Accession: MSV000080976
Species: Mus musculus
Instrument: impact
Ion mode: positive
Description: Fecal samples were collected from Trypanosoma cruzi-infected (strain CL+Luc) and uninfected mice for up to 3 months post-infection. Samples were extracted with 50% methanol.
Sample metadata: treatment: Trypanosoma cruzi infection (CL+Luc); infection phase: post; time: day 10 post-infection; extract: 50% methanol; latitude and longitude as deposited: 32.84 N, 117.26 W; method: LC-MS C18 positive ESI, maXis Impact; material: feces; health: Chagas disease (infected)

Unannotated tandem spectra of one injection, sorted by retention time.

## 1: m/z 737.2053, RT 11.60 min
|| m/z || rel. int. ||
|| 117.097 || 93 ||
|| 175.138 || 71 ||
|| 380.249 || 87 ||
|| 389.254 || 69 ||
|| 409.269 || 86 ||
|| 431.281 || 79 ||
|| 433.279 || 85 ||
|| 438.289 || 91 ||
|| 447.294 || 84 ||
|| 460.303 || 96 ||
|| 467.309 || 87 ||
|| 489.326 || 100 ||
|| 496.332 || 80 ||
|| 505.336 || 74 ||
|| 518.347 || 85 ||
|| 665.446 || 65 ||
|| 679.458 || 88 ||
|| 723.487 || 73 ||

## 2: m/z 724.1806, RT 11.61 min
|| m/z || rel. int. ||
|| 117.097 || 72 ||
|| 175.137 || 52 ||
|| 380.248 || 59 ||
|| 389.252 || 68 ||
|| 409.269 || 76 ||
|| 438.291 || 97 ||
|| 447.294 || 93 ||
|| 467.311 || 100 ||
|| 467.812 || 49 ||
|| 496.331 || 81 ||
|| 505.334 || 87 ||
|| 525.351 || 70 ||
|| 563.377 || 70 ||
|| 621.418 || 72 ||
|| 679.460 || 76 ||
|| 720.826 || 49 ||
|| 721.163 || 76 ||
|| 721.495 || 56 ||

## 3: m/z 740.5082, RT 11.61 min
|| m/z || rel. int. ||
|| 117.097 || 4 ||
|| 380.248 || 3 ||
|| 402.261 || 3 ||
|| 409.270 || 5 ||
|| 431.281 || 5 ||
|| 433.277 || 3 ||
|| 438.289 || 4 ||
|| 447.294 || 4 ||
|| 460.303 || 5 ||
|| 467.310 || 4 ||
|| 489.324 || 4 ||
|| 496.331 || 4 ||
|| 505.336 || 3 ||
|| 518.345 || 3 ||
|| 679.462 || 3 ||
|| 723.484 || 4 ||
|| 737.498 || 4 ||
|| 740.508 || 100 ||

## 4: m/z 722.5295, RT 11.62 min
|| m/z || rel. int. ||
|| 117.097 || 52 ||
|| 380.248 || 59 ||
|| 389.253 || 67 ||
|| 409.268 || 76 ||
|| 438.291 || 100 ||
|| 438.791 || 47 ||
|| 447.294 || 78 ||
|| 467.312 || 95 ||
|| 467.813 || 48 ||
|| 496.332 || 87 ||
|| 496.835 || 43 ||
|| 505.336 || 62 ||
|| 525.352 || 69 ||
|| 554.373 || 50 ||
|| 563.376 || 58 ||
|| 621.420 || 67 ||
|| 679.461 || 75 ||
|| 720.826 || 44 ||

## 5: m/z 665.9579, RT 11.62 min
|| m/z || rel. int. ||
|| 117.096 || 31 ||
|| 226.955 || 28 ||
|| 380.248 || 25 ||
|| 409.271 || 32 ||
|| 417.268 || 27 ||
|| 438.288 || 37 ||
|| 467.811 || 25 ||
|| 496.332 || 33 ||
|| 496.835 || 24 ||
|| 525.354 || 35 ||
|| 554.373 || 26 ||
|| 562.369 || 32 ||
|| 583.388 || 25 ||
|| 641.436 || 25 ||
|| 663.441 || 45 ||
|| 663.693 || 29 ||
|| 663.946 || 34 ||
|| 665.958 || 100 ||

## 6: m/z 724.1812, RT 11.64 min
|| m/z || rel. int. ||
|| 117.097 || 66 ||
|| 175.138 || 51 ||
|| 380.248 || 65 ||
|| 389.252 || 71 ||
|| 409.269 || 76 ||
|| 438.290 || 94 ||
|| 438.791 || 45 ||
|| 447.295 || 99 ||
|| 467.311 || 100 ||
|| 467.812 || 47 ||
|| 496.332 || 89 ||
|| 496.834 || 49 ||
|| 505.335 || 82 ||
|| 525.352 || 69 ||
|| 554.372 || 50 ||
|| 563.377 || 72 ||
|| 621.418 || 73 ||
|| 679.461 || 97 ||

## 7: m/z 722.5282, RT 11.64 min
|| m/z || rel. int. ||
|| 117.097 || 50 ||
|| 175.138 || 41 ||
|| 380.249 || 57 ||
|| 389.253 || 58 ||
|| 409.269 || 79 ||
|| 438.290 || 87 ||
|| 438.792 || 40 ||
|| 447.294 || 73 ||
|| 467.311 || 100 ||
|| 467.812 || 46 ||
|| 496.331 || 69 ||
|| 496.833 || 38 ||
|| 505.334 || 65 ||
|| 525.353 || 58 ||
|| 554.373 || 45 ||
|| 563.377 || 50 ||
|| 621.418 || 54 ||
|| 679.461 || 63 ||

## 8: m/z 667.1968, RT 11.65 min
|| m/z || rel. int. ||
|| 117.097 || 6 ||
|| 175.138 || 4 ||
|| 226.955 || 7 ||
|| 389.250 || 5 ||
|| 409.271 || 5 ||
|| 438.290 || 7 ||
|| 460.304 || 4 ||
|| 467.308 || 5 ||
|| 489.326 || 5 ||
|| 496.333 || 6 ||
|| 525.351 || 6 ||
|| 554.371 || 6 ||
|| 554.882 || 5 ||
|| 583.392 || 4 ||
|| 584.390 || 4 ||
|| 621.417 || 4 ||
|| 663.947 || 4 ||
|| 667.200 || 100 ||

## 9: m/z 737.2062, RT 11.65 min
|| m/z || rel. int. ||
|| 117.097 || 71 ||
|| 175.138 || 75 ||
|| 402.260 || 63 ||
|| 409.270 || 74 ||
|| 431.283 || 95 ||
|| 433.278 || 73 ||
|| 438.290 || 79 ||
|| 447.295 || 71 ||
|| 460.303 || 85 ||
|| 467.311 || 88 ||
|| 489.324 || 100 ||
|| 491.320 || 57 ||
|| 496.331 || 78 ||
|| 505.334 || 64 ||
|| 518.346 || 67 ||
|| 525.352 || 55 ||
|| 679.462 || 70 ||
|| 723.487 || 63 ||

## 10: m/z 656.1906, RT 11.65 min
|| m/z || rel. int. ||
|| 117.098 || 6 ||
|| 424.273 || 4 ||
|| 438.291 || 3 ||
|| 453.293 || 4 ||
|| 461.291 || 4 ||
|| 482.314 || 5 ||
|| 482.818 || 5 ||
|| 496.331 || 4 ||
|| 497.323 || 4 ||
|| 505.330 || 4 ||
|| 511.343 || 3 ||
|| 518.343 || 4 ||
|| 540.355 || 4 ||
|| 555.368 || 4 ||
|| 583.395 || 3 ||
|| 598.401 || 4 ||
|| 652.692 || 4 ||
|| 656.191 || 100 ||

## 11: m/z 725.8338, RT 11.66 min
|| m/z || rel. int. ||
|| 117.097 || 3 ||
|| 380.249 || 4 ||
|| 389.253 || 5 ||
|| 409.270 || 6 ||
|| 438.290 || 7 ||
|| 438.792 || 3 ||
|| 447.295 || 6 ||
|| 467.312 || 7 ||
|| 467.814 || 4 ||
|| 496.332 || 7 ||
|| 496.833 || 3 ||
|| 505.336 || 5 ||
|| 525.352 || 5 ||
|| 554.374 || 4 ||
|| 563.377 || 5 ||
|| 621.420 || 5 ||
|| 679.461 || 6 ||
|| 725.834 || 100 ||

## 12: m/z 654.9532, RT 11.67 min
|| m/z || rel. int. ||
|| 117.098 || 78 ||
|| 175.138 || 71 ||
|| 380.248 || 68 ||
|| 453.296 || 83 ||
|| 460.297 || 72 ||
|| 467.312 || 64 ||
|| 496.334 || 94 ||
|| 511.336 || 90 ||
|| 519.334 || 75 ||
|| 540.359 || 69 ||
|| 554.375 || 70 ||
|| 562.373 || 81 ||
|| 569.382 || 86 ||
|| 642.432 || 69 ||
|| 651.431 || 82 ||
|| 652.443 || 100 ||
|| 652.689 || 88 ||
|| 653.186 || 81 ||

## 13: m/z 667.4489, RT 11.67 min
|| m/z || rel. int. ||
|| 87.052 || 5 ||
|| 117.097 || 7 ||
|| 157.126 || 5 ||
|| 158.970 || 5 ||
|| 175.137 || 6 ||
|| 380.251 || 6 ||
|| 409.266 || 6 ||
|| 438.293 || 6 ||
|| 467.310 || 8 ||
|| 467.813 || 5 ||
|| 489.325 || 5 ||
|| 496.335 || 8 ||
|| 525.348 || 5 ||
|| 525.856 || 5 ||
|| 554.377 || 7 ||
|| 563.370 || 7 ||
|| 583.900 || 5 ||
|| 667.449 || 100 ||

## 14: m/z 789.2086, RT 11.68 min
|| m/z || rel. int. ||
|| 117.097 || 4 ||
|| 157.128 || 3 ||
|| 175.138 || 3 ||
|| 388.246 || 3 ||
|| 409.268 || 3 ||
|| 438.292 || 4 ||
|| 446.285 || 4 ||
|| 447.294 || 4 ||
|| 467.309 || 5 ||
|| 475.313 || 4 ||
|| 504.329 || 3 ||
|| 505.335 || 3 ||
|| 525.355 || 3 ||
|| 563.380 || 3 ||
|| 679.460 || 3 ||
|| 740.173 || 4 ||
|| 740.509 || 4 ||
|| 789.209 || 100 ||

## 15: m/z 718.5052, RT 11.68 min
|| m/z || rel. int. ||
|| 117.097 || 84 ||
|| 157.128 || 38 ||
|| 175.138 || 62 ||
|| 233.179 || 41 ||
|| 380.248 || 53 ||
|| 389.254 || 73 ||
|| 409.270 || 87 ||
|| 438.291 || 99 ||
|| 447.295 || 100 ||
|| 467.313 || 72 ||
|| 496.334 || 87 ||
|| 505.337 || 93 ||
|| 525.352 || 57 ||
|| 554.374 || 44 ||
|| 563.378 || 72 ||
|| 621.418 || 78 ||
|| 679.462 || 75 ||
|| 714.974 || 42 ||

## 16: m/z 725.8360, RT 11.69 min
|| m/z || rel. int. ||
|| 117.097 || 3 ||
|| 380.250 || 4 ||
|| 389.254 || 5 ||
|| 409.271 || 7 ||
|| 438.292 || 7 ||
|| 438.793 || 3 ||
|| 447.296 || 6 ||
|| 467.313 || 7 ||
|| 467.815 || 3 ||
|| 496.333 || 6 ||
|| 496.836 || 3 ||
|| 505.338 || 5 ||
|| 525.354 || 5 ||
|| 554.375 || 4 ||
|| 563.379 || 4 ||
|| 621.421 || 4 ||
|| 679.463 || 5 ||
|| 725.836 || 100 ||

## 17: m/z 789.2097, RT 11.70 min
|| m/z || rel. int. ||
|| 117.098 || 4 ||
|| 175.139 || 4 ||
|| 380.251 || 3 ||
|| 417.271 || 3 ||
|| 438.292 || 4 ||
|| 446.290 || 4 ||
|| 447.296 || 3 ||
|| 467.314 || 4 ||
|| 475.310 || 5 ||
|| 496.332 || 3 ||
|| 504.329 || 4 ||
|| 533.351 || 3 ||
|| 621.419 || 3 ||
|| 679.461 || 3 ||
|| 725.505 || 4 ||
|| 725.839 || 4 ||
|| 737.503 || 3 ||
|| 789.210 || 100 ||

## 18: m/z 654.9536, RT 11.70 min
|| m/z || rel. int. ||
|| 117.098 || 84 ||
|| 402.259 || 66 ||
|| 409.277 || 64 ||
|| 431.283 || 71 ||
|| 438.287 || 83 ||
|| 453.297 || 66 ||
|| 477.304 || 69 ||
|| 496.335 || 96 ||
|| 496.836 || 77 ||
|| 504.334 || 69 ||
|| 525.352 || 100 ||
|| 554.375 || 64 ||
|| 562.368 || 65 ||
|| 563.367 || 79 ||
|| 583.393 || 62 ||
|| 651.432 || 69 ||
|| 652.434 || 86 ||
|| 652.690 || 63 ||

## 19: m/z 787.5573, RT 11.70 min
|| m/z || rel. int. ||
|| 99.087 || 63 ||
|| 117.097 || 100 ||
|| 157.128 || 50 ||
|| 175.139 || 57 ||
|| 233.180 || 47 ||
|| 389.257 || 49 ||
|| 409.268 || 55 ||
|| 417.270 || 55 ||
|| 446.288 || 59 ||
|| 447.294 || 56 ||
|| 467.310 || 59 ||
|| 475.308 || 71 ||
|| 504.332 || 64 ||
|| 563.379 || 53 ||
|| 591.397 || 48 ||
|| 725.503 || 50 ||
|| 737.504 || 59 ||
|| 740.173 || 50 ||

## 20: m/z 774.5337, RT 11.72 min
|| m/z || rel. int. ||
|| 117.097 || 4 ||
|| 175.139 || 4 ||
|| 395.255 || 4 ||
|| 409.272 || 4 ||
|| 424.275 || 4 ||
|| 438.292 || 4 ||
|| 453.296 || 4 ||
|| 467.311 || 5 ||
|| 482.313 || 5 ||
|| 496.330 || 4 ||
|| 511.336 || 4 ||
|| 525.354 || 3 ||
|| 540.359 || 3 ||
|| 725.500 || 8 ||
|| 725.836 || 10 ||
|| 726.167 || 6 ||
|| 737.499 || 3 ||
|| 774.533 || 100 ||

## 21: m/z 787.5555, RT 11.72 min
|| m/z || rel. int. ||
|| 99.087 || 65 ||
|| 117.096 || 91 ||
|| 157.127 || 67 ||
|| 175.139 || 77 ||
|| 389.252 || 65 ||
|| 409.272 || 80 ||
|| 417.267 || 84 ||
|| 438.289 || 71 ||
|| 446.289 || 88 ||
|| 447.295 || 73 ||
|| 475.309 || 80 ||
|| 496.333 || 75 ||
|| 504.332 || 80 ||
|| 525.354 || 66 ||
|| 533.349 || 100 ||
|| 562.372 || 72 ||
|| 563.375 || 66 ||
|| 737.501 || 83 ||

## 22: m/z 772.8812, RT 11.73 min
|| m/z || rel. int. ||
|| 117.098 || 42 ||
|| 175.137 || 35 ||
|| 438.290 || 31 ||
|| 453.297 || 41 ||
|| 467.312 || 31 ||
|| 482.317 || 44 ||
|| 496.332 || 31 ||
|| 511.338 || 30 ||
|| 511.837 || 26 ||
|| 563.381 || 25 ||
|| 679.456 || 28 ||
|| 709.472 || 28 ||
|| 725.503 || 77 ||
|| 725.834 || 100 ||
|| 726.170 || 50 ||
|| 767.517 || 27 ||
|| 769.529 || 28 ||
|| 769.861 || 34 ||

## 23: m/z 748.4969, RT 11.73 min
|| m/z || rel. int. ||
|| 725.500 || 91 ||
|| 725.834 || 100 ||
|| 726.169 || 65 ||
|| 726.506 || 37 ||
|| 726.840 || 17 ||
|| 727.173 || 5 ||
|| 744.847 || 46 ||
|| 745.182 || 61 ||
|| 745.515 || 44 ||
|| 745.852 || 22 ||
|| 746.184 || 9 ||
|| 746.519 || 5 ||

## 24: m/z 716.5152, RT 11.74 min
|| m/z || rel. int. ||
|| 117.097 || 33 ||
|| 175.139 || 24 ||
|| 380.251 || 25 ||
|| 389.252 || 27 ||
|| 409.269 || 33 ||
|| 438.289 || 36 ||
|| 447.295 || 35 ||
|| 467.310 || 38 ||
|| 467.815 || 18 ||
|| 496.333 || 37 ||
|| 505.335 || 36 ||
|| 525.352 || 25 ||
|| 563.379 || 26 ||
|| 621.418 || 23 ||
|| 679.456 || 21 ||
|| 714.480 || 68 ||
|| 714.728 || 100 ||
|| 714.980 || 95 ||

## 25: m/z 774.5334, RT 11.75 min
|| m/z || rel. int. ||
|| 117.097 || 5 ||
|| 424.275 || 4 ||
|| 438.290 || 6 ||
|| 447.295 || 3 ||
|| 453.297 || 5 ||
|| 467.312 || 4 ||
|| 482.316 || 4 ||
|| 496.331 || 4 ||
|| 511.340 || 5 ||
|| 525.355 || 4 ||
|| 540.359 || 4 ||
|| 679.463 || 3 ||
|| 725.501 || 6 ||
|| 725.837 || 9 ||
|| 726.168 || 5 ||
|| 737.503 || 3 ||
|| 767.513 || 3 ||
|| 774.534 || 100 ||

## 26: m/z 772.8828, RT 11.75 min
|| m/z || rel. int. ||
|| 115.082 || 38 ||
|| 117.097 || 56 ||
|| 175.138 || 58 ||
|| 395.255 || 45 ||
|| 424.275 || 43 ||
|| 438.292 || 50 ||
|| 447.294 || 44 ||
|| 453.293 || 43 ||
|| 482.318 || 43 ||
|| 496.334 || 45 ||
|| 505.337 || 40 ||
|| 511.336 || 38 ||
|| 540.357 || 38 ||
|| 621.418 || 39 ||
|| 725.500 || 79 ||
|| 725.836 || 100 ||
|| 726.168 || 58 ||
|| 737.503 || 46 ||

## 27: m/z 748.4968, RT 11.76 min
|| m/z || rel. int. ||
|| 725.500 || 87 ||
|| 725.835 || 100 ||
|| 726.170 || 62 ||
|| 726.505 || 40 ||
|| 726.840 || 14 ||
|| 727.164 || 4 ||
|| 744.847 || 62 ||
|| 745.182 || 89 ||
|| 745.517 || 60 ||
|| 745.851 || 29 ||
|| 746.184 || 12 ||

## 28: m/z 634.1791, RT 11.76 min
|| m/z || rel. int. ||
|| 90.984 || 4 ||
|| 158.970 || 11 ||
|| 226.957 || 24 ||
|| 380.756 || 4 ||
|| 409.270 || 4 ||
|| 424.279 || 4 ||
|| 431.276 || 3 ||
|| 453.294 || 5 ||
|| 489.319 || 3 ||
|| 496.831 || 3 ||
|| 518.349 || 3 ||
|| 554.872 || 3 ||
|| 630.672 || 6 ||
|| 630.934 || 4 ||
|| 631.182 || 3 ||
|| 631.405 || 15 ||
|| 632.418 || 5 ||
|| 634.177 || 100 ||

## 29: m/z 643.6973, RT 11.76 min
|| m/z || rel. int. ||
|| 117.098 || 64 ||
|| 389.256 || 39 ||
|| 432.272 || 35 ||
|| 438.294 || 42 ||
|| 447.297 || 36 ||
|| 454.293 || 37 ||
|| 460.305 || 46 ||
|| 467.312 || 55 ||
|| 467.813 || 35 ||
|| 496.332 || 38 ||
|| 525.353 || 73 ||
|| 525.857 || 59 ||
|| 547.364 || 50 ||
|| 599.390 || 36 ||
|| 640.414 || 93 ||
|| 640.918 || 100 ||
|| 641.419 || 89 ||
|| 641.931 || 54 ||

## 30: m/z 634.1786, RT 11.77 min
|| m/z || rel. int. ||
|| 90.984 || 3 ||
|| 158.971 || 10 ||
|| 226.956 || 25 ||
|| 380.247 || 3 ||
|| 409.270 || 3 ||
|| 438.292 || 4 ||
|| 467.322 || 2 ||
|| 496.329 || 2 ||
|| 519.340 || 2 ||
|| 525.355 || 4 ||
|| 533.349 || 3 ||
|| 563.377 || 2 ||
|| 583.393 || 3 ||
|| 630.681 || 3 ||
|| 630.926 || 3 ||
|| 631.403 || 9 ||
|| 632.413 || 5 ||
|| 634.179 || 100 ||

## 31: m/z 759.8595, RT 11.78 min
|| m/z || rel. int. ||
|| 117.097 || 5 ||
|| 175.138 || 4 ||
|| 402.262 || 4 ||
|| 409.272 || 6 ||
|| 431.283 || 6 ||
|| 438.293 || 5 ||
|| 460.305 || 7 ||
|| 467.313 || 4 ||
|| 489.323 || 4 ||
|| 496.331 || 5 ||
|| 505.340 || 4 ||
|| 518.346 || 6 ||
|| 547.369 || 5 ||
|| 679.462 || 5 ||
|| 740.175 || 9 ||
|| 740.512 || 10 ||
|| 740.842 || 7 ||
|| 759.857 || 100 ||

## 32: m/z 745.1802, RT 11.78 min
|| m/z || rel. int. ||
|| 409.272 || 8 ||
|| 438.291 || 7 ||
|| 447.294 || 7 ||
|| 467.312 || 10 ||
|| 496.331 || 8 ||
|| 505.337 || 7 ||
|| 525.357 || 7 ||
|| 679.459 || 8 ||
|| 725.499 || 64 ||
|| 725.834 || 78 ||
|| 726.167 || 46 ||
|| 726.502 || 23 ||
|| 726.838 || 7 ||
|| 737.503 || 7 ||
|| 741.178 || 7 ||
|| 741.511 || 18 ||
|| 741.847 || 8 ||
|| 745.182 || 100 ||

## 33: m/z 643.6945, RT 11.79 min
|| m/z || rel. int. ||
|| 133.090 || 33 ||
|| 373.242 || 30 ||
|| 409.266 || 43 ||
|| 421.242 || 28 ||
|| 431.281 || 54 ||
|| 438.293 || 40 ||
|| 447.295 || 29 ||
|| 460.308 || 47 ||
|| 467.310 || 46 ||
|| 496.334 || 28 ||
|| 525.355 || 28 ||
|| 541.351 || 34 ||
|| 547.864 || 28 ||
|| 612.412 || 27 ||
|| 640.409 || 100 ||
|| 640.906 || 69 ||
|| 641.422 || 64 ||
|| 641.682 || 29 ||

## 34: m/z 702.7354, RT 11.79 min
|| m/z || rel. int. ||
|| 117.098 || 36 ||
|| 157.127 || 31 ||
|| 175.139 || 43 ||
|| 226.955 || 100 ||
|| 373.241 || 27 ||
|| 380.245 || 33 ||
|| 409.269 || 30 ||
|| 438.291 || 33 ||
|| 447.298 || 36 ||
|| 496.334 || 32 ||
|| 505.332 || 28 ||
|| 525.354 || 34 ||
|| 554.374 || 31 ||
|| 598.404 || 28 ||
|| 699.960 || 37 ||
|| 700.211 || 31 ||
|| 700.476 || 30 ||
|| 702.734 || 77 ||

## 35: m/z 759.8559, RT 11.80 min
|| m/z || rel. int. ||
|| 117.097 || 5 ||
|| 409.268 || 6 ||
|| 431.282 || 4 ||
|| 438.287 || 4 ||
|| 438.789 || 4 ||
|| 447.293 || 4 ||
|| 460.302 || 5 ||
|| 467.310 || 5 ||
|| 489.323 || 5 ||
|| 491.319 || 4 ||
|| 496.330 || 5 ||
|| 525.351 || 4 ||
|| 679.461 || 4 ||
|| 737.504 || 4 ||
|| 740.176 || 5 ||
|| 740.505 || 6 ||
|| 740.844 || 4 ||
|| 759.854 || 100 ||

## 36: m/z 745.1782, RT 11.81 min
|| m/z || rel. int. ||
|| 380.248 || 6 ||
|| 389.251 || 5 ||
|| 409.267 || 8 ||
|| 438.288 || 10 ||
|| 447.295 || 7 ||
|| 467.310 || 8 ||
|| 496.331 || 9 ||
|| 525.349 || 6 ||
|| 621.421 || 6 ||
|| 679.459 || 6 ||
|| 725.497 || 47 ||
|| 725.832 || 51 ||
|| 726.167 || 33 ||
|| 726.501 || 14 ||
|| 726.837 || 6 ||
|| 737.503 || 6 ||
|| 741.511 || 9 ||
|| 745.179 || 100 ||

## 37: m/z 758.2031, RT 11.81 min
|| m/z || rel. int. ||
|| 117.097 || 50 ||
|| 175.138 || 57 ||
|| 380.250 || 42 ||
|| 409.269 || 46 ||
|| 431.279 || 46 ||
|| 438.288 || 41 ||
|| 447.294 || 48 ||
|| 460.302 || 57 ||
|| 467.311 || 45 ||
|| 489.322 || 55 ||
|| 518.345 || 42 ||
|| 547.359 || 45 ||
|| 621.419 || 47 ||
|| 723.484 || 44 ||
|| 737.498 || 42 ||
|| 754.848 || 58 ||
|| 755.183 || 100 ||
|| 755.515 || 60 ||

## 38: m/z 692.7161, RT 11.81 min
|| m/z || rel. int. ||
|| 117.096 || 10 ||
|| 175.140 || 5 ||
|| 409.270 || 4 ||
|| 417.266 || 4 ||
|| 438.287 || 6 ||
|| 439.278 || 6 ||
|| 447.288 || 5 ||
|| 467.304 || 5 ||
|| 468.301 || 6 ||
|| 496.334 || 6 ||
|| 554.372 || 6 ||
|| 584.383 || 5 ||
|| 679.450 || 5 ||
|| 689.213 || 6 ||
|| 689.456 || 7 ||
|| 689.707 || 6 ||
|| 690.444 || 5 ||
|| 692.714 || 100 ||

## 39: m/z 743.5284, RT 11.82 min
|| m/z || rel. int. ||
|| 409.268 || 9 ||
|| 438.287 || 7 ||
|| 447.295 || 7 ||
|| 467.312 || 9 ||
|| 496.330 || 7 ||
|| 505.335 || 8 ||
|| 525.352 || 6 ||
|| 621.417 || 6 ||
|| 679.455 || 7 ||
|| 725.497 || 30 ||
|| 725.831 || 31 ||
|| 726.168 || 17 ||
|| 737.505 || 7 ||
|| 740.173 || 72 ||
|| 740.506 || 100 ||
|| 740.842 || 70 ||
|| 741.177 || 37 ||
|| 741.507 || 14 ||

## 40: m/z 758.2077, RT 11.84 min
|| m/z || rel. int. ||
|| 117.097 || 99 ||
|| 402.264 || 74 ||
|| 409.271 || 76 ||
|| 431.283 || 83 ||
|| 433.282 || 60 ||
|| 438.293 || 71 ||
|| 447.298 || 70 ||
|| 460.306 || 100 ||
|| 467.315 || 73 ||
|| 489.325 || 74 ||
|| 496.334 || 83 ||
|| 505.338 || 62 ||
|| 518.347 || 63 ||
|| 563.380 || 59 ||
|| 679.463 || 66 ||
|| 737.504 || 59 ||
|| 755.187 || 70 ||
|| 755.522 || 66 ||

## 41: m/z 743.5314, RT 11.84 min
|| m/z || rel. int. ||
|| 438.292 || 17 ||
|| 447.296 || 13 ||
|| 467.312 || 17 ||
|| 496.334 || 12 ||
|| 505.339 || 13 ||
|| 525.355 || 11 ||
|| 563.379 || 9 ||
|| 621.425 || 11 ||
|| 679.461 || 14 ||
|| 725.503 || 27 ||
|| 725.837 || 38 ||
|| 726.174 || 17 ||
|| 737.506 || 13 ||
|| 740.176 || 66 ||
|| 740.512 || 100 ||
|| 740.847 || 64 ||
|| 741.179 || 31 ||
|| 741.517 || 14 ||

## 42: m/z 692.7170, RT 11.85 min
|| m/z || rel. int. ||
|| 99.087 || 5 ||
|| 117.097 || 10 ||
|| 409.270 || 6 ||
|| 438.288 || 5 ||
|| 446.289 || 5 ||
|| 447.295 || 5 ||
|| 467.316 || 5 ||
|| 468.306 || 5 ||
|| 490.312 || 5 ||
|| 496.333 || 7 ||
|| 526.349 || 5 ||
|| 554.376 || 7 ||
|| 612.422 || 5 ||
|| 681.455 || 6 ||
|| 689.212 || 8 ||
|| 689.456 || 10 ||
|| 690.460 || 5 ||
|| 692.717 || 100 ||

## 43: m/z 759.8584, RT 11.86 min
|| m/z || rel. int. ||
|| 117.098 || 4 ||
|| 389.255 || 4 ||
|| 402.262 || 3 ||
|| 409.271 || 5 ||
|| 431.283 || 4 ||
|| 438.291 || 4 ||
|| 447.296 || 4 ||
|| 460.307 || 5 ||
|| 467.314 || 5 ||
|| 489.324 || 5 ||
|| 496.335 || 4 ||
|| 518.346 || 4 ||
|| 525.356 || 3 ||
|| 547.367 || 4 ||
|| 621.420 || 3 ||
|| 679.464 || 4 ||
|| 737.504 || 3 ||
|| 759.859 || 100 ||

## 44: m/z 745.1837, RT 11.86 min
|| m/z || rel. int. ||
|| 117.098 || 5 ||
|| 380.251 || 5 ||
|| 409.272 || 7 ||
|| 438.292 || 8 ||
|| 447.296 || 7 ||
|| 467.312 || 8 ||
|| 496.334 || 7 ||
|| 505.337 || 5 ||
|| 525.355 || 6 ||
|| 554.377 || 5 ||
|| 563.380 || 5 ||
|| 621.419 || 5 ||
|| 679.463 || 6 ||
|| 725.502 || 13 ||
|| 725.837 || 12 ||
|| 726.173 || 7 ||
|| 737.506 || 7 ||
|| 745.184 || 100 ||

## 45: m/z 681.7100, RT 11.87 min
|| m/z || rel. int. ||
|| 117.097 || 4 ||
|| 133.092 || 4 ||
|| 403.253 || 4 ||
|| 475.305 || 3 ||
|| 497.327 || 3 ||
|| 504.336 || 3 ||
|| 511.338 || 4 ||
|| 533.355 || 5 ||
|| 548.363 || 4 ||
|| 562.365 || 4 ||
|| 562.877 || 4 ||
|| 569.374 || 3 ||
|| 570.370 || 4 ||
|| 678.205 || 9 ||
|| 678.455 || 10 ||
|| 678.703 || 4 ||
|| 679.462 || 4 ||
|| 681.709 || 100 ||

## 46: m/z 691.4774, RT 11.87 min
|| m/z || rel. int. ||
|| 117.098 || 58 ||
|| 175.138 || 58 ||
|| 380.253 || 50 ||
|| 409.271 || 68 ||
|| 438.295 || 58 ||
|| 467.310 || 52 ||
|| 489.324 || 55 ||
|| 496.337 || 59 ||
|| 496.834 || 47 ||
|| 525.354 || 54 ||
|| 554.375 || 63 ||
|| 670.957 || 58 ||
|| 671.459 || 49 ||
|| 679.457 || 52 ||
|| 688.958 || 47 ||
|| 689.217 || 74 ||
|| 689.453 || 97 ||
|| 691.471 || 100 ||

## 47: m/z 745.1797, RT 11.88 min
|| m/z || rel. int. ||
|| 117.097 || 5 ||
|| 380.248 || 5 ||
|| 389.254 || 5 ||
|| 409.270 || 8 ||
|| 438.289 || 9 ||
|| 438.792 || 5 ||
|| 447.295 || 6 ||
|| 467.311 || 9 ||
|| 496.332 || 9 ||
|| 505.336 || 5 ||
|| 525.351 || 6 ||
|| 563.377 || 5 ||
|| 679.459 || 6 ||
|| 725.502 || 7 ||
|| 725.834 || 8 ||
|| 726.167 || 5 ||
|| 737.502 || 6 ||
|| 745.181 || 100 ||

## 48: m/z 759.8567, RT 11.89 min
|| m/z || rel. int. ||
|| 117.097 || 4 ||
|| 175.138 || 3 ||
|| 380.250 || 3 ||
|| 402.261 || 4 ||
|| 409.269 || 4 ||
|| 431.283 || 4 ||
|| 433.276 || 3 ||
|| 438.290 || 5 ||
|| 460.304 || 4 ||
|| 467.311 || 5 ||
|| 489.324 || 4 ||
|| 518.343 || 3 ||
|| 525.350 || 3 ||
|| 621.418 || 3 ||
|| 679.460 || 3 ||
|| 723.486 || 3 ||
|| 737.500 || 4 ||
|| 759.856 || 100 ||

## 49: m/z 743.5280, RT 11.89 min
|| m/z || rel. int. ||
|| 380.249 || 39 ||
|| 389.252 || 35 ||
|| 409.269 || 51 ||
|| 438.290 || 55 ||
|| 447.294 || 42 ||
|| 467.312 || 57 ||
|| 496.332 || 44 ||
|| 505.337 || 40 ||
|| 525.353 || 39 ||
|| 554.374 || 35 ||
|| 563.376 || 37 ||
|| 621.420 || 37 ||
|| 679.461 || 52 ||
|| 725.833 || 39 ||
|| 737.505 || 38 ||
|| 740.177 || 52 ||
|| 740.508 || 100 ||
|| 740.845 || 63 ||

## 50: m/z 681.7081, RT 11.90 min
|| m/z || rel. int. ||
|| 117.097 || 7 ||
|| 175.139 || 4 ||
|| 395.249 || 5 ||
|| 410.266 || 4 ||
|| 475.311 || 4 ||
|| 482.319 || 4 ||
|| 489.323 || 5 ||
|| 496.333 || 4 ||
|| 525.350 || 4 ||
|| 555.373 || 4 ||
|| 577.375 || 4 ||
|| 591.392 || 5 ||
|| 606.396 || 4 ||
|| 651.433 || 4 ||
|| 678.206 || 6 ||
|| 678.450 || 9 ||
|| 679.453 || 5 ||
|| 681.709 || 100 ||

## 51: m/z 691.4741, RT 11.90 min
|| m/z || rel. int. ||
|| 117.097 || 64 ||
|| 157.127 || 55 ||
|| 409.268 || 44 ||
|| 417.265 || 42 ||
|| 438.290 || 65 ||
|| 447.288 || 59 ||
|| 467.310 || 72 ||
|| 496.334 || 69 ||
|| 525.354 || 46 ||
|| 554.372 || 61 ||
|| 554.871 || 49 ||
|| 562.373 || 54 ||
|| 563.369 || 46 ||
|| 670.951 || 79 ||
|| 671.202 || 79 ||
|| 689.214 || 63 ||
|| 689.444 || 80 ||
|| 691.471 || 100 ||

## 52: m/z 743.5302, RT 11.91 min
|| m/z || rel. int. ||
|| 117.098 || 58 ||
|| 380.251 || 50 ||
|| 389.256 || 53 ||
|| 409.271 || 75 ||
|| 438.292 || 91 ||
|| 447.295 || 80 ||
|| 467.312 || 99 ||
|| 496.331 || 80 ||
|| 505.337 || 56 ||
|| 525.354 || 65 ||
|| 554.375 || 52 ||
|| 563.379 || 57 ||
|| 621.421 || 59 ||
|| 679.463 || 64 ||
|| 737.505 || 75 ||
|| 740.179 || 68 ||
|| 740.508 || 100 ||
|| 740.847 || 52 ||

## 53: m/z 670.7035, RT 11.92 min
|| m/z || rel. int. ||
|| 133.092 || 4 ||
|| 403.254 || 3 ||
|| 424.279 || 3 ||
|| 431.282 || 3 ||
|| 432.276 || 4 ||
|| 446.294 || 4 ||
|| 467.309 || 3 ||
|| 497.323 || 3 ||
|| 504.328 || 3 ||
|| 519.333 || 3 ||
|| 525.358 || 3 ||
|| 540.357 || 4 ||
|| 569.381 || 3 ||
|| 667.198 || 10 ||
|| 667.453 || 10 ||
|| 667.704 || 7 ||
|| 667.956 || 3 ||
|| 670.705 || 100 ||

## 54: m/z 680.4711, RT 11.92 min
|| m/z || rel. int. ||
|| 117.097 || 25 ||
|| 175.139 || 29 ||
|| 402.261 || 20 ||
|| 438.296 || 22 ||
|| 460.301 || 21 ||
|| 467.306 || 21 ||
|| 496.334 || 29 ||
|| 505.334 || 20 ||
|| 525.358 || 21 ||
|| 554.372 || 22 ||
|| 569.378 || 20 ||
|| 591.389 || 21 ||
|| 677.418 || 100 ||
|| 677.712 || 29 ||
|| 677.956 || 48 ||
|| 678.201 || 26 ||
|| 678.419 || 39 ||
|| 678.463 || 53 ||

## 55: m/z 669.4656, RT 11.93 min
|| m/z || rel. int. ||
|| 158.972 || 19 ||
|| 226.957 || 48 ||
|| 388.248 || 22 ||
|| 417.270 || 17 ||
|| 447.291 || 21 ||
|| 453.300 || 16 ||
|| 533.351 || 16 ||
|| 533.858 || 17 ||
|| 555.370 || 16 ||
|| 665.957 || 65 ||
|| 666.212 || 100 ||
|| 666.461 || 88 ||
|| 666.711 || 68 ||
|| 666.953 || 76 ||
|| 667.202 || 80 ||
|| 667.455 || 75 ||
|| 667.702 || 33 ||
|| 667.951 || 18 ||

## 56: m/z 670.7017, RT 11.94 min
|| m/z || rel. int. ||
|| 133.092 || 3 ||
|| 175.138 || 5 ||
|| 446.292 || 5 ||
|| 453.296 || 4 ||
|| 468.303 || 4 ||
|| 482.313 || 4 ||
|| 496.329 || 4 ||
|| 526.344 || 4 ||
|| 533.349 || 4 ||
|| 540.357 || 4 ||
|| 555.370 || 4 ||
|| 562.372 || 4 ||
|| 569.384 || 4 ||
|| 598.406 || 3 ||
|| 667.201 || 8 ||
|| 667.450 || 9 ||
|| 667.698 || 5 ||
|| 670.702 || 100 ||

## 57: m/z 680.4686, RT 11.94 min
|| m/z || rel. int. ||
|| 117.097 || 30 ||
|| 133.091 || 20 ||
|| 233.181 || 29 ||
|| 389.249 || 21 ||
|| 409.272 || 23 ||
|| 431.278 || 25 ||
|| 438.291 || 29 ||
|| 446.286 || 20 ||
|| 467.309 || 29 ||
|| 518.346 || 22 ||
|| 584.390 || 23 ||
|| 591.398 || 18 ||
|| 659.948 || 31 ||
|| 677.412 || 100 ||
|| 677.966 || 35 ||
|| 678.197 || 19 ||
|| 678.415 || 43 ||
|| 678.711 || 26 ||

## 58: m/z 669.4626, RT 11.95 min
|| m/z || rel. int. ||
|| 117.095 || 15 ||
|| 157.129 || 13 ||
|| 175.138 || 11 ||
|| 226.957 || 27 ||
|| 389.249 || 13 ||
|| 417.268 || 15 ||
|| 490.320 || 15 ||
|| 504.329 || 13 ||
|| 563.376 || 16 ||
|| 665.959 || 46 ||
|| 666.208 || 66 ||
|| 666.457 || 100 ||
|| 666.707 || 56 ||
|| 666.953 || 52 ||
|| 667.200 || 71 ||
|| 667.449 || 34 ||
|| 667.699 || 23 ||
|| 667.782 || 13 ||

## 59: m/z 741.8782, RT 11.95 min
|| m/z || rel. int. ||
|| 117.097 || 41 ||
|| 175.138 || 45 ||
|| 380.250 || 55 ||
|| 389.255 || 56 ||
|| 409.270 || 88 ||
|| 438.292 || 100 ||
|| 438.792 || 51 ||
|| 447.294 || 71 ||
|| 467.312 || 99 ||
|| 467.813 || 45 ||
|| 496.331 || 93 ||
|| 505.336 || 65 ||
|| 525.354 || 72 ||
|| 554.374 || 53 ||
|| 563.378 || 53 ||
|| 621.420 || 53 ||
|| 679.460 || 68 ||
|| 737.503 || 76 ||

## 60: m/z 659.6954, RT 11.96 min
|| m/z || rel. int. ||
|| 226.957 || 5 ||
|| 380.243 || 3 ||
|| 438.290 || 5 ||
|| 446.289 || 4 ||
|| 453.297 || 4 ||
|| 460.307 || 3 ||
|| 475.310 || 4 ||
|| 504.331 || 5 ||
|| 540.360 || 4 ||
|| 583.397 || 3 ||
|| 598.406 || 5 ||
|| 644.934 || 3 ||
|| 655.942 || 4 ||
|| 656.191 || 18 ||
|| 656.447 || 16 ||
|| 656.693 || 15 ||
|| 656.944 || 5 ||
|| 659.696 || 100 ||

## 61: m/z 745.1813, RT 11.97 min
|| m/z || rel. int. ||
|| 117.097 || 4 ||
|| 380.249 || 5 ||
|| 389.254 || 4 ||
|| 409.270 || 7 ||
|| 438.290 || 8 ||
|| 438.792 || 4 ||
|| 447.294 || 6 ||
|| 467.311 || 8 ||
|| 467.813 || 4 ||
|| 496.331 || 7 ||
|| 496.832 || 4 ||
|| 505.336 || 5 ||
|| 525.353 || 6 ||
|| 554.373 || 5 ||
|| 621.420 || 4 ||
|| 679.461 || 5 ||
|| 737.502 || 6 ||
|| 745.181 || 100 ||

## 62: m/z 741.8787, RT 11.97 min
|| m/z || rel. int. ||
|| 117.097 || 43 ||
|| 380.249 || 58 ||
|| 389.254 || 62 ||
|| 409.269 || 76 ||
|| 438.290 || 100 ||
|| 447.295 || 77 ||
|| 467.311 || 94 ||
|| 467.813 || 44 ||
|| 496.332 || 86 ||
|| 496.834 || 50 ||
|| 505.336 || 61 ||
|| 525.353 || 64 ||
|| 525.857 || 46 ||
|| 554.375 || 51 ||
|| 563.377 || 53 ||
|| 621.420 || 53 ||
|| 679.461 || 67 ||
|| 737.504 || 79 ||

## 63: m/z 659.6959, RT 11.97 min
|| m/z || rel. int. ||
|| 117.096 || 3 ||
|| 157.126 || 4 ||
|| 395.257 || 3 ||
|| 424.276 || 4 ||
|| 431.278 || 3 ||
|| 439.281 || 4 ||
|| 453.297 || 3 ||
|| 467.312 || 4 ||
|| 482.320 || 4 ||
|| 504.330 || 4 ||
|| 555.363 || 4 ||
|| 569.377 || 4 ||
|| 612.413 || 3 ||
|| 656.190 || 14 ||
|| 656.441 || 10 ||
|| 656.690 || 11 ||
|| 656.940 || 5 ||
|| 659.696 || 100 ||

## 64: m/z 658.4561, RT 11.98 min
|| m/z || rel. int. ||
|| 395.258 || 17 ||
|| 409.267 || 30 ||
|| 424.273 || 16 ||
|| 424.777 || 17 ||
|| 453.299 || 19 ||
|| 467.318 || 25 ||
|| 475.313 || 16 ||
|| 504.332 || 21 ||
|| 525.351 || 29 ||
|| 526.335 || 18 ||
|| 554.373 || 22 ||
|| 555.361 || 21 ||
|| 598.401 || 24 ||
|| 655.942 || 75 ||
|| 656.191 || 100 ||
|| 656.442 || 85 ||
|| 656.694 || 63 ||
|| 656.940 || 37 ||

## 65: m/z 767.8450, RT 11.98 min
|| m/z || rel. int. ||
|| 226.955 || 8 ||
|| 744.846 || 84 ||
|| 745.182 || 100 ||
|| 745.516 || 54 ||
|| 745.849 || 35 ||
|| 746.182 || 19 ||
|| 746.524 || 4 ||
|| 764.193 || 26 ||
|| 764.527 || 31 ||
|| 764.864 || 23 ||
|| 765.196 || 13 ||
|| 765.262 || 5 ||
|| 765.521 || 12 ||

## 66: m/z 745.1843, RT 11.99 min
|| m/z || rel. int. ||
|| 117.098 || 4 ||
|| 380.250 || 5 ||
|| 389.255 || 4 ||
|| 409.270 || 7 ||
|| 438.292 || 8 ||
|| 447.296 || 7 ||
|| 467.312 || 7 ||
|| 467.815 || 4 ||
|| 496.333 || 8 ||
|| 505.337 || 5 ||
|| 525.353 || 6 ||
|| 554.376 || 4 ||
|| 563.378 || 4 ||
|| 583.398 || 4 ||
|| 621.421 || 5 ||
|| 679.462 || 6 ||
|| 737.505 || 6 ||
|| 745.184 || 100 ||

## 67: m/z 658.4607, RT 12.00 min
|| m/z || rel. int. ||
|| 115.081 || 18 ||
|| 117.098 || 20 ||
|| 226.959 || 17 ||
|| 417.269 || 19 ||
|| 431.284 || 19 ||
|| 438.295 || 21 ||
|| 467.310 || 26 ||
|| 482.819 || 19 ||
|| 483.309 || 19 ||
|| 489.324 || 17 ||
|| 496.831 || 17 ||
|| 540.354 || 19 ||
|| 554.377 || 26 ||
|| 655.940 || 72 ||
|| 656.192 || 94 ||
|| 656.445 || 100 ||
|| 656.697 || 56 ||
|| 656.946 || 39 ||

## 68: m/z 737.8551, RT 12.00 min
|| m/z || rel. int. ||
|| 117.098 || 81 ||
|| 157.127 || 37 ||
|| 175.138 || 58 ||
|| 186.130 || 36 ||
|| 233.180 || 44 ||
|| 380.251 || 50 ||
|| 389.253 || 59 ||
|| 409.270 || 73 ||
|| 438.291 || 100 ||
|| 447.295 || 82 ||
|| 467.311 || 61 ||
|| 496.335 || 80 ||
|| 505.337 || 64 ||
|| 525.354 || 50 ||
|| 554.376 || 47 ||
|| 563.380 || 68 ||
|| 621.420 || 57 ||
|| 679.465 || 72 ||

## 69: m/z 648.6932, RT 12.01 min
|| m/z || rel. int. ||
|| 380.251 || 6 ||
|| 419.263 || 4 ||
|| 438.298 || 5 ||
|| 460.301 || 5 ||
|| 467.315 || 7 ||
|| 504.330 || 5 ||
|| 505.337 || 5 ||
|| 525.348 || 7 ||
|| 547.371 || 4 ||
|| 576.895 || 6 ||
|| 645.187 || 26 ||
|| 645.440 || 27 ||
|| 645.688 || 28 ||
|| 645.938 || 13 ||
|| 646.186 || 6 ||
|| 646.430 || 8 ||
|| 646.933 || 6 ||
|| 648.693 || 100 ||

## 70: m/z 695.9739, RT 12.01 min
|| m/z || rel. int. ||
|| 226.956 || 9 ||
|| 438.794 || 7 ||
|| 447.294 || 7 ||
|| 467.315 || 8 ||
|| 525.356 || 7 ||
|| 554.372 || 7 ||
|| 681.458 || 9 ||
|| 681.708 || 14 ||
|| 681.960 || 13 ||
|| 682.208 || 9 ||
|| 692.466 || 64 ||
|| 692.717 || 100 ||
|| 692.966 || 94 ||
|| 693.220 || 52 ||
|| 693.470 || 34 ||
|| 693.720 || 11 ||
|| 693.974 || 7 ||
|| 695.977 || 47 ||

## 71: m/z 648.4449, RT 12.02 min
|| m/z || rel. int. ||
|| 409.273 || 6 ||
|| 431.284 || 6 ||
|| 438.294 || 6 ||
|| 447.293 || 6 ||
|| 489.330 || 5 ||
|| 496.332 || 5 ||
|| 525.349 || 6 ||
|| 554.378 || 6 ||
|| 576.385 || 5 ||
|| 583.399 || 7 ||
|| 644.937 || 20 ||
|| 645.183 || 24 ||
|| 645.437 || 25 ||
|| 645.692 || 15 ||
|| 645.945 || 10 ||
|| 646.431 || 13 ||
|| 646.932 || 9 ||
|| 648.442 || 100 ||

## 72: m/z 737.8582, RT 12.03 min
|| m/z || rel. int. ||
|| 117.097 || 85 ||
|| 157.110 || 39 ||
|| 175.139 || 69 ||
|| 186.130 || 38 ||
|| 233.180 || 42 ||
|| 380.252 || 63 ||
|| 389.256 || 66 ||
|| 409.273 || 92 ||
|| 438.291 || 90 ||
|| 447.299 || 100 ||
|| 467.314 || 93 ||
|| 496.333 || 88 ||
|| 505.339 || 84 ||
|| 525.358 || 54 ||
|| 554.376 || 53 ||
|| 563.380 || 70 ||
|| 621.423 || 79 ||
|| 679.465 || 86 ||

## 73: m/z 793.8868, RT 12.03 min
|| m/z || rel. int. ||
|| 117.098 || 5 ||
|| 395.258 || 4 ||
|| 409.271 || 4 ||
|| 438.290 || 4 ||
|| 467.312 || 4 ||
|| 482.318 || 4 ||
|| 496.333 || 5 ||
|| 505.342 || 4 ||
|| 511.337 || 5 ||
|| 511.840 || 4 ||
|| 525.360 || 4 ||
|| 569.383 || 4 ||
|| 679.466 || 4 ||
|| 744.852 || 15 ||
|| 745.185 || 15 ||
|| 745.517 || 9 ||
|| 745.859 || 5 ||
|| 793.884 || 100 ||

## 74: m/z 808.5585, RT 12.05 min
|| m/z || rel. int. ||
|| 99.088 || 3 ||
|| 117.098 || 7 ||
|| 389.251 || 4 ||
|| 409.273 || 4 ||
|| 417.268 || 3 ||
|| 438.292 || 5 ||
|| 446.289 || 4 ||
|| 447.298 || 4 ||
|| 475.309 || 4 ||
|| 496.335 || 5 ||
|| 505.335 || 4 ||
|| 525.354 || 3 ||
|| 533.354 || 6 ||
|| 562.376 || 3 ||
|| 759.523 || 4 ||
|| 759.859 || 4 ||
|| 795.548 || 3 ||
|| 808.559 || 100 ||
